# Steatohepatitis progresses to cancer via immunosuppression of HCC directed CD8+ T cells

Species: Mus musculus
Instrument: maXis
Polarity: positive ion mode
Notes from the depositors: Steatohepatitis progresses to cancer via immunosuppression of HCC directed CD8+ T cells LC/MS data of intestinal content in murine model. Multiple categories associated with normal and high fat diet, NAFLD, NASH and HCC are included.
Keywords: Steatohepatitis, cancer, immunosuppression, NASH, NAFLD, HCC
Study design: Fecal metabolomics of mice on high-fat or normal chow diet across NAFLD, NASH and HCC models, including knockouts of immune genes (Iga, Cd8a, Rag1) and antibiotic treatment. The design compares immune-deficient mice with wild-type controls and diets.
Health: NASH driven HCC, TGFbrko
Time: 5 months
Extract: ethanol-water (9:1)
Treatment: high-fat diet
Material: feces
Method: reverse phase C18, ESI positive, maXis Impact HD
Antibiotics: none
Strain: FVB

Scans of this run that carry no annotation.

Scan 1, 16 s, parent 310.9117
(244.080, 999) | (176.007, 431) | (134.026, 118) | (156.076, 116) | (160.036, 106) | (226.069, 83) | (173.044, 81) | (176.032, 81) | (206.036, 81) | (169.989, 73) | (156.096, 72) | (244.927, 72) | (148.046, 70) | (192.075, 68) | (309.051, 68) | (149.993, 66) | (217.988, 66) | (244.000, 64) | (177.024, 62) | (165.015, 60) | (203.063, 58) | (252.120, 58) | (89.105, 56) | (145.047, 54) | (161.035, 54) | (166.926, 54) | (245.940, 54) | (245.073, 52)

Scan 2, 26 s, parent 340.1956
(132.103, 999) | (86.099, 483) | (133.105, 132) | (159.030, 54) | (205.119, 42)

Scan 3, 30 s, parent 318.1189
(173.094, 999) | (137.047, 986) | (132.101, 833) | (182.078, 805) | (84.083, 763) | (114.094, 736) | (129.101, 722) | (233.042, 569) | (147.077, 527) | (318.114, 513) | (101.091, 486) | (139.087, 458) | (101.102, 444) | (217.112, 444) | (144.961, 430) | (226.075, 430) | (229.109, 430) | (231.054, 430) | (175.107, 403) | (316.191, 389) | (110.036, 375) | (189.080, 375) | (276.963, 375) | (192.045, 361) | (273.105, 361) | (283.048, 361) | (189.129, 347) | (255.083, 347)

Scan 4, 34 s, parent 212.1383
(195.109, 999) | (212.138, 546) | (167.115, 246) | (84.960, 111) | (133.103, 98) | (143.993, 92) | (196.114, 87) | (162.013, 74) | (195.077, 72) | (170.108, 69) | (125.985, 59) | (86.096, 49) | (126.093, 48) | (201.058, 45) | (180.019, 43) | (163.008, 40)

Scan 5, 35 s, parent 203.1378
(86.098, 999) | (203.137, 642) | (132.103, 477) | (87.101, 199) | (138.055, 161) | (167.055, 111) | (84.082, 107) | (192.997, 104) | (168.070, 101) | (157.134, 98) | (174.052, 98) | (180.094, 95) | (188.080, 92) | (115.049, 89) | (166.054, 89) | (174.993, 89) | (176.028, 89) | (130.058, 85) | (132.957, 82) | (85.063, 79) | (88.079, 79) | (118.089, 79) | (133.102, 79) | (143.995, 79) | (187.104, 79) | (145.050, 73) | (99.097, 70) | (156.035, 66)

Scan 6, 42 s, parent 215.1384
(215.136, 999) | (200.130, 113) | (171.146, 106) | (84.959, 100) | (191.118, 100) | (125.988, 93) | (203.945, 80) | (175.117, 78) | (169.139, 76) | (193.136, 76) | (197.244, 72) | (200.052, 61) | (81.072, 59) | (128.984, 56) | (154.122, 56) | (185.120, 56) | (197.082, 56) | (191.969, 54) | (116.067, 52) | (147.075, 52) | (191.028, 52) | (129.101, 50) | (198.104, 50) | (130.086, 48) | (149.974, 46) | (187.155, 43) | (198.057, 43) | (153.041, 41)

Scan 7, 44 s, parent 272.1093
(272.107, 999) | (137.044, 136) | (141.104, 127) | (139.072, 106) | (226.116, 106) | (239.154, 106) | (132.033, 100) | (261.921, 100) | (140.952, 94) | (173.089, 94) | (270.158, 94) | (225.104, 91) | (158.056, 88) | (209.105, 88) | (120.012, 85) | (208.084, 85) | (231.026, 85) | (147.105, 82) | (235.074, 82) | (266.117, 82) | (127.051, 79) | (167.080, 76) | (172.041, 76) | (179.027, 76) | (191.028, 76) | (190.106, 73) | (145.069, 70) | (151.096, 70)

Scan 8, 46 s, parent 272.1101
(272.108, 999) | (177.084, 108) | (270.169, 94) | (155.972, 82) | (142.061, 79) | (213.085, 79) | (117.055, 74) | (176.111, 72) | (255.126, 72) | (212.196, 70) | (187.101, 67) | (217.113, 62) | (189.085, 60) | (193.008, 60) | (203.133, 60) | (86.097, 55) | (145.105, 55) | (155.080, 55) | (219.086, 53) | (179.071, 50) | (226.131, 50) | (126.058, 48) | (193.100, 48) | (199.141, 48) | (136.078, 46) | (157.015, 46) | (261.041, 46) | (160.083, 43)

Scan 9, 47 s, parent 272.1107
(272.109, 999) | (199.136, 68) | (116.070, 64) | (171.083, 61) | (155.076, 53) | (112.051, 48) | (138.037, 48) | (84.016, 45) | (125.995, 40) | (172.971, 39) | (223.054, 39) | (219.996, 38) | (170.101, 36) | (183.124, 35) | (253.049, 34) | (152.983, 32) | (151.076, 31) | (166.087, 31) | (175.107, 31) | (255.156, 31) | (150.944, 29) | (165.102, 29) | (175.033, 29) | (241.134, 29) | (254.097, 29) | (258.059, 29) | (253.073, 27) | (152.064, 26)

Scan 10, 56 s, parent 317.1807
(228.137, 999) | (110.071, 984) | (229.119, 954) | (300.152, 787) | (201.084, 757) | (148.062, 651) | (159.091, 651) | (217.155, 651) | (317.184, 651) | (157.061, 590) | (200.000, 590) | (207.062, 560) | (213.131, 500) | (300.093, 500) | (130.063, 484) | (132.080, 484) | (147.080, 484) | (166.087, 484) | (278.104, 469) | (130.044, 454) | (180.115, 454) | (123.020, 439) | (129.079, 439) | (173.123, 424) | (265.017, 424) | (200.143, 409) | (264.076, 394) | (167.018, 378)

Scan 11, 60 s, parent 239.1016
(136.075, 999) | (239.101, 607) | (182.079, 527) | (165.051, 379) | (193.098, 299) | (123.044, 160) | (142.118, 148) | (205.103, 148) | (136.930, 143) | (84.083, 139) | (111.985, 126) | (183.087, 122) | (221.180, 118) | (214.844, 114) | (232.131, 110) | (81.073, 105) | (120.058, 105) | (120.073, 105) | (221.153, 105) | (221.010, 97) | (222.098, 97) | (113.129, 93) | (141.066, 93) | (157.017, 93) | (178.991, 93) | (206.111, 93) | (221.041, 93) | (97.103, 89)

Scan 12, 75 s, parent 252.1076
(136.060, 999) | (137.044, 253) | (129.100, 233) | (112.025, 222) | (126.054, 171) | (205.081, 171) | (229.086, 167) | (120.079, 163) | (137.068, 159) | (173.094, 136) | (130.088, 132) | (147.112, 132) | (190.949, 128) | (144.063, 120) | (152.074, 120) | (182.984, 120) | (215.111, 117) | (131.002, 113) | (148.079, 113) | (182.082, 113) | (233.984, 113) | (186.943, 109) | (198.093, 109) | (169.019, 105) | (216.066, 101) | (165.052, 93) | (194.125, 93) | (228.026, 93)

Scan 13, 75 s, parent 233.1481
(233.146, 999) | (132.101, 230) | (187.147, 187) | (101.073, 167) | (215.143, 156) | (133.103, 115) | (116.988, 76) | (215.098, 74) | (156.143, 70) | (110.070, 67) | (151.086, 65) | (165.984, 65) | (139.998, 63) | (185.095, 63) | (208.967, 61) | (217.111, 59) | (86.099, 56) | (98.063, 56) | (158.013, 52) | (84.084, 50) | (126.001, 50) | (138.066, 43) | (155.069, 43) | (180.970, 39) | (192.974, 39) | (204.130, 39) | (176.096, 37) | (181.098, 37)

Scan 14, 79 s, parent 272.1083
(272.107, 999) | (173.093, 70) | (159.028, 67) | (207.034, 61) | (157.133, 59) | (115.086, 55) | (127.088, 55) | (126.033, 53) | (257.151, 53) | (173.062, 42) | (229.010, 42) | (116.066, 41) | (158.999, 39) | (199.105, 39) | (239.020, 38) | (126.000, 36) | (166.011, 36) | (263.139, 36) | (168.925, 35) | (171.075, 35) | (219.099, 35) | (228.132, 35) | (107.053, 33) | (266.022, 33) | (175.116, 32) | (192.908, 32) | (229.103, 32) | (85.964, 30)

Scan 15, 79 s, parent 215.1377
(215.136, 999) | (198.111, 458) | (116.072, 280) | (198.074, 250) | (183.017, 96) | (207.085, 91) | (140.105, 88) | (211.848, 88) | (172.099, 80) | (197.044, 77) | (154.035, 74) | (200.127, 74) | (150.971, 71) | (131.000, 69) | (183.104, 69) | (199.139, 69) | (124.047, 66) | (196.057, 66) | (171.011, 63) | (191.972, 63) | (129.068, 60) | (168.962, 60) | (185.058, 58) | (193.040, 58) | (200.903, 55) | (157.110, 52) | (97.971, 49) | (187.136, 49)

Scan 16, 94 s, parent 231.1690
(86.097, 999) | (231.168, 867) | (132.101, 64) | (84.081, 44) | (213.159, 42) | (129.103, 41) | (172.004, 41) | (118.087, 40)

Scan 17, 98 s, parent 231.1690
(231.169, 999) | (86.098, 808) | (185.161, 45) | (129.104, 39) | (87.099, 39) | (118.087, 38)

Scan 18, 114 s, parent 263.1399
(263.139, 999) | (86.098, 533) | (120.081, 100) | (150.058, 79) | (136.076, 63) | (84.082, 54) | (129.101, 49) | (159.090, 45) | (104.058, 44) | (244.118, 43) | (244.157, 39) | (141.105, 37) | (156.062, 36) | (201.100, 36) | (166.085, 33) | (209.100, 33) | (117.068, 30) | (198.108, 29) | (234.810, 29) | (203.109, 28) | (84.046, 27) | (87.101, 26) | (122.068, 26) | (219.082, 26) | (157.132, 25) | (235.119, 25) | (245.117, 25) | (110.070, 24)

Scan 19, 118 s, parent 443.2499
(443.254, 999) | (229.155, 419) | (214.121, 251) | (215.138, 213) | (328.185, 204) | (227.103, 196) | (86.098, 177) | (441.232, 164) | (116.070, 163) | (213.122, 141) | (441.190, 139) | (181.133, 121) | (441.265, 118) | (217.116, 108) | (173.091, 103) | (187.109, 102) | (136.070, 102) | (330.173, 101) | (200.137, 93) | (244.163, 90) | (327.196, 89) | (199.142, 85) | (209.087, 82) | (246.142, 80) | (437.212, 79) | (201.121, 77) | (153.140, 73) | (197.092, 73)

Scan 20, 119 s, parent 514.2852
(514.286, 999) | (217.117, 289) | (187.108, 153) | (401.202, 116) | (512.262, 115) | (304.147, 107) | (116.069, 98) | (301.150, 92) | (215.139, 89) | (86.099, 87) | (511.284, 77) | (267.103, 76) | (298.181, 69) | (293.113, 66) | (511.244, 62) | (300.150, 59) | (243.079, 58) | (129.101, 58) | (201.121, 58) | (136.076, 57) | (478.236, 56) | (408.152, 55) | (229.154, 54) | (84.083, 53) | (141.104, 50) | (159.083, 49) | (495.244, 49) | (157.096, 48)

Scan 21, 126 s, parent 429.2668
(215.137, 999) | (429.265, 567) | (427.252, 267) | (86.098, 224) | (217.118, 189) | (183.150, 162) | (213.160, 157) | (315.170, 146) | (314.168, 121) | (203.137, 120) | (229.156, 116) | (211.142, 114) | (187.104, 108) | (316.181, 103) | (213.125, 100) | (116.069, 91) | (427.172, 91) | (247.112, 88) | (243.130, 86) | (110.072, 73) | (127.086, 71) | (216.144, 71) | (202.083, 63) | (169.131, 62) | (184.069, 60) | (203.102, 59) | (297.154, 58) | (218.117, 55)

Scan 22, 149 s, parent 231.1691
(231.168, 999) | (86.098, 394) | (132.102, 194) | (177.101, 179) | (84.082, 172) | (120.087, 116) | (130.086, 102) | (220.110, 98) | (147.108, 93) | (221.158, 90) | (204.132, 82) | (210.146, 67) | (186.147, 65) | (212.170, 61) | (221.133, 61) | (228.172, 58) | (221.082, 53) | (183.157, 52) | (169.175, 49) | (188.001, 49) | (197.098, 49) | (198.154, 49) | (175.124, 47) | (176.143, 47) | (202.111, 47) | (193.123, 46) | (202.078, 46) | (131.084, 43)

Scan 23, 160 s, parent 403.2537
(233.150, 999) | (143.119, 692) | (86.098, 514) | (403.249, 512) | (272.160, 432) | (120.082, 353) | (385.246, 313) | (401.279, 277) | (116.073, 266) | (215.139, 248) | (244.088, 248) | (171.112, 231) | (130.063, 227) | (286.156, 224) | (401.210, 220) | (173.131, 214) | (245.188, 212) | (159.093, 208) | (385.220, 178) | (136.075, 172) | (219.133, 164) | (234.151, 159) | (201.124, 136) | (132.102, 134) | (213.105, 134) | (367.220, 134) | (185.161, 128) | (187.143, 128)

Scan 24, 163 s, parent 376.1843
(376.183, 999) | (243.132, 210) | (86.098, 198) | (279.132, 189) | (120.080, 174) | (374.221, 96) | (233.127, 87) | (227.175, 78) | (215.139, 73) | (116.071, 69) | (166.047, 63) | (244.133, 54) | (233.158, 49) | (261.158, 44) | (136.075, 39) | (132.101, 39) | (159.093, 33) | (326.173, 33) | (202.119, 32) | (374.168, 31) | (203.125, 30) | (199.181, 29) | (221.124, 28) | (263.138, 27) | (130.069, 26) | (357.104, 26) | (102.054, 26) | (349.177, 26)

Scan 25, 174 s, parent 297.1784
(182.118, 999) | (154.122, 474) | (183.120, 300) | (166.087, 160) | (233.112, 135) | (102.041, 132) | (120.082, 114) | (130.084, 106) | (177.117, 87) | (189.135, 87) | (175.119, 76) | (227.145, 76) | (177.097, 74) | (205.121, 71) | (86.098, 63) | (203.101, 63) | (123.082, 59) | (139.113, 59) | (138.096, 56) | (197.134, 56) | (275.114, 56) | (206.060, 54) | (173.069, 53) | (249.135, 53) | (226.087, 51) | (231.069, 51) | (184.111, 50) | (186.121, 50)

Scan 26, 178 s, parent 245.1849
(86.098, 999) | (245.183, 784) | (191.092, 96) | (156.092, 88) | (180.072, 88) | (243.035, 86) | (200.081, 84) | (139.078, 81) | (143.106, 74) | (149.062, 74) | (223.129, 74) | (235.152, 72) | (214.080, 65) | (84.085, 62) | (159.086, 62) | (212.075, 60) | (105.069, 57) | (134.060, 57) | (145.054, 55) | (160.082, 55) | (199.146, 55) | (120.083, 53) | (130.108, 53) | (190.158, 53) | (198.053, 53) | (110.074, 50) | (171.099, 50) | (237.182, 50)

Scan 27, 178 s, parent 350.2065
(350.204, 999) | (86.098, 938) | (120.082, 633) | (185.126, 613) | (166.084, 604) | (157.131, 493) | (202.110, 448) | (244.166, 432) | (331.190, 428) | (219.114, 312) | (91.054, 292) | (313.171, 288) | (159.096, 271) | (348.671, 271) | (322.173, 263) | (207.109, 255) | (123.120, 251) | (173.128, 238) | (243.146, 230) | (337.814, 218) | (229.155, 210) | (124.079, 201) | (315.193, 201) | (110.062, 197) | (148.115, 197) | (186.132, 193) | (244.055, 193) | (167.088, 185)

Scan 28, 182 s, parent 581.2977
(120.081, 999) | (385.220, 436) | (522.762, 358) | (578.313, 273) | (110.073, 251) | (523.267, 232) | (579.300, 228) | (116.073, 193) | (181.100, 191) | (578.283, 184) | (265.154, 175) | (159.092, 167) | (579.363, 167) | (449.221, 163) | (86.095, 158) | (225.163, 158) | (211.145, 147) | (263.132, 147) | (451.230, 132) | (187.131, 124) | (217.122, 124) | (520.486, 124) | (136.075, 121) | (227.177, 119) | (215.137, 117) | (244.120, 117) | (565.246, 117) | (213.123, 111)

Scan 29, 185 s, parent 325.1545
(160.075, 999) | (325.152, 511) | (86.098, 444) | (169.134, 248) | (161.083, 198) | (116.073, 179) | (269.141, 167) | (307.197, 156) | (323.145, 156) | (272.177, 154) | (166.070, 148) | (305.101, 142) | (110.072, 134) | (185.129, 131) | (245.124, 126) | (268.815, 123) | (129.065, 117) | (309.217, 117) | (159.087, 114) | (117.057, 112) | (188.076, 109) | (306.049, 106) | (216.143, 103) | (243.788, 103) | (129.096, 98) | (210.115, 98) | (95.050, 95) | (120.078, 95)

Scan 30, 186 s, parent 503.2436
(485.228, 999) | (503.243, 900) | (307.189, 783) | (243.076, 728) | (263.136, 637) | (86.099, 555) | (120.082, 440) | (229.158, 432) | (203.045, 428) | (136.074, 305) | (231.169, 288) | (486.236, 286) | (289.179, 279) | (187.103, 274) | (308.192, 238) | (500.329, 238) | (116.072, 221) | (374.168, 216) | (467.221, 216) | (219.139, 209) | (501.241, 197) | (214.161, 195) | (302.148, 187) | (216.065, 185) | (189.130, 175) | (150.060, 173) | (346.185, 173) | (501.309, 170)

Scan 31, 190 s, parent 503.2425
(503.240, 999) | (485.230, 498) | (307.188, 206) | (263.137, 204) | (203.049, 180) | (289.178, 178) | (243.079, 140) | (229.152, 138) | (400.216, 96) | (467.218, 96) | (486.233, 62) | (86.096, 61) | (265.177, 59) | (129.100, 56) | (140.051, 51) | (159.086, 51) | (486.268, 47) | (216.066, 45) | (177.033, 42) | (197.127, 42) | (264.151, 42) | (120.080, 40) | (213.122, 39) | (401.218, 39) | (136.076, 39) | (247.152, 37) | (224.137, 37) | (214.118, 37)

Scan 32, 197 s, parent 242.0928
(242.093, 999) | (137.058, 139) | (197.009, 53) | (160.990, 52) | (238.016, 45) | (178.999, 42) | (235.087, 36) | (180.000, 30) | (214.071, 29) | (237.138, 29) | (145.065, 27) | (219.007, 27) | (164.064, 23) | (183.079, 23) | (220.974, 23) | (211.060, 23) | (172.935, 21) | (193.017, 21) | (174.041, 21) | (237.030, 21) | (222.082, 19) | (215.020, 18) | (111.115, 18) | (156.031, 18) | (224.089, 18) | (88.099, 17) | (171.072, 17) | (177.022, 17)

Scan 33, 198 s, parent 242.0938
(242.094, 999) | (137.059, 441) | (151.071, 134) | (138.067, 119) | (221.091, 97) | (148.125, 89) | (167.037, 78) | (160.001, 74) | (185.062, 74) | (179.005, 72) | (215.027, 72) | (199.142, 70) | (156.053, 66) | (131.070, 64) | (199.016, 64) | (120.080, 62) | (160.993, 62) | (83.051, 58) | (74.957, 56) | (173.992, 56) | (234.092, 56) | (115.024, 54) | (123.062, 54) | (129.001, 54) | (182.066, 54) | (183.030, 54) | (185.989, 54) | (198.007, 51)

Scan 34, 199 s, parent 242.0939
(242.093, 999) | (137.059, 115) | (179.002, 106) | (229.087, 64) | (137.030, 60) | (174.049, 60) | (160.992, 56) | (197.012, 56) | (220.001, 55) | (170.067, 48) | (179.044, 48) | (188.058, 48) | (165.036, 47) | (187.074, 46) | (133.023, 44) | (221.091, 43) | (227.120, 43) | (213.071, 40) | (214.062, 40) | (105.070, 39) | (198.179, 38) | (156.033, 37) | (230.105, 37) | (198.010, 35) | (205.061, 34) | (85.086, 33) | (126.025, 31) | (128.064, 31)

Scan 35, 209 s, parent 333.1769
(333.175, 999) | (236.125, 340) | (130.064, 85) | (331.143, 65) | (216.103, 56) | (237.126, 50) | (331.085, 46) | (218.112, 45) | (318.112, 43) | (207.143, 41) | (331.204, 40) | (86.991, 39) | (313.177, 38) | (133.103, 37) | (125.133, 36) | (153.025, 36) | (249.163, 36) | (143.129, 33) | (138.057, 32) | (299.182, 32) | (171.064, 31) | (245.095, 29) | (292.136, 29) | (109.063, 28) | (127.078, 28) | (157.060, 28) | (175.077, 28) | (285.098, 28)

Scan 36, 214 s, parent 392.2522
(120.080, 999) | (86.099, 930) | (392.248, 831) | (261.159, 693) | (233.163, 525) | (227.174, 485) | (262.165, 270) | (293.148, 251) | (245.186, 222) | (199.178, 211) | (236.117, 208) | (213.125, 200) | (285.185, 200) | (279.150, 197) | (390.192, 186) | (105.071, 182) | (372.251, 182) | (313.113, 179) | (171.107, 164) | (355.149, 160) | (183.113, 150) | (354.254, 150) | (103.038, 146) | (187.083, 146) | (229.154, 146) | (372.179, 146) | (78.094, 142) | (163.046, 142)

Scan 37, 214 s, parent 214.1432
(214.140, 999) | (116.072, 904) | (193.087, 199) | (99.080, 131) | (201.091, 118) | (162.001, 114) | (194.042, 104) | (121.100, 95) | (117.077, 88) | (138.043, 75) | (195.131, 75) | (199.035, 65) | (81.073, 59) | (118.048, 59) | (139.001, 59) | (143.082, 59) | (171.119, 55) | (197.096, 55)

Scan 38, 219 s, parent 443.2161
(177.053, 999) | (443.214, 599) | (267.169, 324) | (441.244, 190) | (145.029, 183) | (387.255, 165) | (269.190, 130) | (405.263, 124) | (351.229, 105) | (149.056, 100) | (369.242, 98) | (251.180, 89) | (389.266, 87) | (157.100, 79) | (395.111, 76) | (137.058, 75) | (371.256, 73) | (270.196, 72) | (287.194, 71) | (327.229, 66) | (187.108, 64) | (370.244, 60) | (158.094, 57) | (250.146, 57) | (407.293, 54) | (178.058, 53) | (388.251, 48) | (353.248, 46)

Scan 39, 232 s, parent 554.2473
(554.244, 999) | (536.234, 176) | (518.224, 126) | (537.241, 91) | (213.122, 84) | (229.153, 83) | (500.218, 73) | (517.171, 56) | (519.227, 53) | (552.374, 52) | (538.226, 45) | (215.138, 43) | (552.278, 38) | (552.190, 35) | (278.128, 32) | (120.080, 31) | (137.060, 31) | (412.193, 30) | (304.178, 28) | (124.046, 26) | (213.157, 26) | (481.144, 26) | (495.306, 25) | (159.096, 25) | (241.192, 24) | (396.241, 23) | (463.280, 23) | (447.227, 22)

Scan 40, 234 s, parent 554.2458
(554.245, 999) | (536.230, 376) | (537.233, 117) | (229.152, 108) | (518.223, 94) | (136.078, 61) | (215.138, 58) | (480.271, 54) | (500.207, 52) | (120.081, 52) | (551.408, 49) | (185.165, 48) | (552.367, 44) | (159.090, 44) | (326.197, 41) | (430.154, 40) | (487.153, 40) | (552.317, 39) | (227.173, 37) | (235.116, 37) | (297.122, 36) | (539.327, 36) | (245.130, 36) | (297.159, 35) | (534.759, 35) | (169.132, 34) | (423.241, 34) | (249.145, 33)

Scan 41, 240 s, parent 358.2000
(358.198, 999) | (137.047, 361) | (227.131, 307) | (339.174, 255) | (124.039, 230) | (209.115, 178) | (235.130, 178) | (323.193, 163) | (113.056, 158) | (356.250, 136) | (191.105, 131) | (201.131, 124) | (343.207, 124) | (213.097, 119) | (116.074, 111) | (307.185, 109) | (277.229, 104) | (244.095, 101) | (209.814, 99) | (163.071, 96) | (339.247, 96) | (269.157, 94) | (119.036, 92) | (275.210, 92) | (340.231, 92) | (340.174, 87) | (355.879, 87) | (143.090, 84)

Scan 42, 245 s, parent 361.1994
(361.202, 999) | (316.196, 262) | (315.197, 190) | (145.099, 166) | (151.075, 164) | (117.074, 156) | (359.154, 151) | (283.127, 148) | (236.123, 145) | (345.236, 143) | (341.225, 140) | (359.255, 140) | (119.086, 130) | (222.161, 130) | (320.139, 130) | (123.115, 127) | (223.156, 119) | (279.225, 119) | (128.057, 111) | (268.184, 111) | (317.164, 111) | (230.125, 106) | (288.179, 106) | (325.151, 103) | (323.195, 98) | (147.080, 95) | (296.163, 95) | (325.176, 95)

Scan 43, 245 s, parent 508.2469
(180.101, 999) | (246.112, 901) | (144.079, 633) | (506.301, 602) | (218.118, 522) | (279.170, 433) | (305.187, 433) | (508.240, 348) | (506.344, 330) | (86.098, 326) | (166.088, 285) | (247.117, 285) | (506.258, 281) | (369.244, 254) | (505.331, 250) | (393.157, 245) | (233.155, 236) | (446.374, 236) | (211.146, 227) | (227.166, 227) | (145.081, 223) | (149.094, 223) | (182.109, 223) | (396.188, 219) | (505.265, 214) | (469.310, 210) | (118.085, 205) | (481.242, 205)

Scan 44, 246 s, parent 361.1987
(361.199, 999) | (123.115, 216) | (343.186, 168) | (325.150, 149) | (341.246, 142) | (228.126, 138) | (91.057, 126) | (341.211, 121) | (151.075, 117) | (267.184, 105) | (229.093, 103) | (171.089, 101) | (344.192, 101) | (313.183, 96) | (187.110, 94) | (272.194, 94) | (297.875, 90) | (139.112, 88) | (161.093, 86) | (225.129, 86) | (342.174, 86) | (209.069, 84) | (252.192, 84) | (193.119, 77) | (150.055, 75) | (268.191, 75) | (306.180, 75) | (345.252, 75)

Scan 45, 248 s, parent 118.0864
(118.087, 999) | (82.071, 182)

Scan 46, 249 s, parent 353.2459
(353.247, 999) | (335.228, 468) | (199.147, 304) | (351.218, 291) | (145.103, 277) | (317.219, 277) | (211.145, 227) | (271.169, 207) | (171.114, 200) | (131.087, 194) | (299.203, 184) | (315.154, 180) | (95.087, 177) | (253.195, 177) | (315.197, 177) | (151.115, 170) | (187.113, 170) | (279.131, 167) | (165.133, 160) | (173.126, 157) | (209.132, 157) | (129.051, 154) | (105.073, 147) | (149.094, 144) | (215.126, 140) | (285.190, 127) | (165.073, 124) | (307.209, 120)

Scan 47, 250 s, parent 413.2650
(413.267, 999) | (181.160, 90) | (133.100, 89) | (197.136, 89) | (295.217, 84) | (318.214, 84) | (411.166, 81) | (411.262, 80) | (81.072, 78) | (378.188, 78) | (163.053, 75) | (196.125, 67) | (202.079, 67) | (375.226, 67) | (411.226, 67) | (375.246, 64) | (176.115, 63) | (205.095, 63) | (253.165, 63) | (276.913, 61) | (274.188, 60) | (209.087, 57) | (294.729, 57) | (268.195, 55) | (161.133, 54) | (227.095, 54) | (355.098, 52) | (116.067, 50)

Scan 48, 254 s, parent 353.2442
(353.244, 999) | (123.116, 195) | (159.119, 178) | (317.220, 155) | (173.133, 138) | (167.084, 135) | (315.198, 135) | (203.096, 132) | (142.071, 126) | (211.150, 123) | (241.194, 121) | (335.236, 121) | (351.227, 121) | (225.161, 115) | (157.103, 109) | (291.226, 109) | (258.136, 106) | (269.188, 106) | (337.250, 106) | (259.169, 103) | (351.210, 100) | (302.174, 98) | (122.102, 95) | (267.155, 95) | (116.075, 92) | (174.129, 92) | (105.067, 89) | (156.074, 89)

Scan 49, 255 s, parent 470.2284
(345.143, 999) | (470.229, 339) | (429.259, 170) | (346.152, 118) | (351.181, 113) | (456.246, 104) | (147.115, 87) | (347.157, 79) | (468.313, 77) | (375.250, 75) | (468.260, 72) | (467.281, 70) | (353.243, 66) | (467.200, 59) | (385.142, 56) | (354.242, 54) | (462.254, 54) | (467.308, 53) | (149.132, 51) | (199.115, 49) | (422.297, 49) | (211.115, 47) | (221.116, 47) | (238.146, 47) | (454.227, 47) | (387.253, 46) | (447.260, 46) | (449.334, 46)

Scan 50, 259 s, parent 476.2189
(214.089, 999) | (117.037, 833) | (361.154, 682) | (213.120, 315) | (186.094, 292) | (476.224, 208) | (331.164, 181) | (461.274, 144) | (474.316, 136) | (116.069, 105) | (474.213, 97) | (279.150, 91) | (473.243, 91) | (217.120, 90) | (474.249, 86) | (229.102, 80) | (346.198, 80) | (352.195, 80) | (221.114, 75) | (334.178, 75) | (439.229, 75) | (247.074, 70) | (214.058, 66) | (177.134, 64) | (185.093, 64) | (249.175, 64) | (267.150, 64) | (362.152, 64)

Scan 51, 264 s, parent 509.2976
(213.122, 999) | (411.248, 357) | (429.260, 203) | (412.249, 139) | (474.321, 122) | (120.065, 110) | (430.267, 89) | (355.263, 65) | (509.293, 51) | (492.323, 47) | (214.126, 46)
